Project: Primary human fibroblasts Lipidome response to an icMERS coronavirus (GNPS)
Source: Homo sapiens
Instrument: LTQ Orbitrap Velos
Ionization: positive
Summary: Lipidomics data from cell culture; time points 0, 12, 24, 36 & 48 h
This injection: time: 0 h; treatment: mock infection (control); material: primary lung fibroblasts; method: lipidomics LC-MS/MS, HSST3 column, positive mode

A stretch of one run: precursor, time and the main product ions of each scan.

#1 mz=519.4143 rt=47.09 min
363.3336;7|407.3221;4|418.5072;17|419.4214;7|446.4884;11|459.3631;7|461.4044;9|463.3804;50|474.5121;100|475.3362;7|483.4969;9|487.4857;4|500.5157;6|501.5291;86|502.4301;10|503.2353;4

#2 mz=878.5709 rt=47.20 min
255.1595;10|287.0806;7|309.2114;11|441.3546;7|524.3368;6|576.5236;8|607.5267;5|612.6609;20|621.5247;6|623.5645;15|659.5029;5|677.5818;8|679.4293;7|695.7338;7|728.7490;36|789.6451;9|791.6207;100|792.5952;10|793.7568;9|794.6819;5|802.9681;7|815.7194;7|818.6982;17|819.6689;62|820.7109;22|824.8552;5|827.1636;7|833.5513;9|834.5161;7|842.7124;9|843.6604;13|846.8129;18|848.5717;11|859.9600;17|860.6326;35|861.7432;30

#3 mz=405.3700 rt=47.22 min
293.2602;100|387.3592;11

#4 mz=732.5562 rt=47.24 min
184.0233;27|227.2307;15|255.2172;16|427.3154;35|481.5143;6|497.4911;6|683.5229;100|700.5750;21|714.8419;6|715.6333;18

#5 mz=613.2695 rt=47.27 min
239.2113;37|327.3179;4|339.9850;21|357.0795;5|594.8690;6|596.2117;100

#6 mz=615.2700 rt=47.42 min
239.1859;33|240.2147;13|241.2002;11|328.2538;4|340.0138;6|340.9996;6|341.9782;15|415.2951;5|596.4878;10|597.7270;47|598.3276;100|598.9744;5

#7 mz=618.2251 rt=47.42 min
97.1009;3|101.0201;2|104.1067;3|109.1009;4|117.9715;3|124.9233;3|173.9927;4|184.0723;4|199.0388;2|235.2392;2|283.2633;4|324.2010;3|361.2185;3|464.0266;2|476.4301;3|520.5838;6|565.1597;3|618.2258;100

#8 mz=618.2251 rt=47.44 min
311.3891;4|353.0668;4|356.3544;5|393.4237;10|425.4684;5|445.3521;5|446.5456;5|465.1114;5|474.4750;5|482.2907;5|490.0407;5|503.9128;5|520.6378;15|521.3657;5|523.5261;4|529.5485;6|533.5151;6|542.5189;6|544.8431;4|545.6443;6|546.7173;7|557.6633;11|558.6204;17|559.7513;13|560.5184;9|561.5729;7|571.7191;10|573.6641;10|576.6686;5|581.6674;5|583.5784;5|585.5997;9|588.5967;8|599.6694;77|600.6055;100|601.5738;10

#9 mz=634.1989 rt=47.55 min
184.1553;5|335.1062;5|451.4309;7|532.1287;9|573.5706;12|574.5817;6|575.6786;8|576.6119;4|598.7617;4|615.6603;23|616.6324;41|617.5986;100

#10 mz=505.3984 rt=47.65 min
223.2376;5|445.4882;11|447.5366;13|449.2849;11|459.5466;6|469.4608;6|473.5354;12|487.5242;100|488.5204;9|497.0383;12

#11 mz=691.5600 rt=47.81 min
184.0728;100|185.0764;27|186.0771;12

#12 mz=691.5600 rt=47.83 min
184.0314;100|185.0167;34|186.0478;14|567.5349;4|673.6500;18
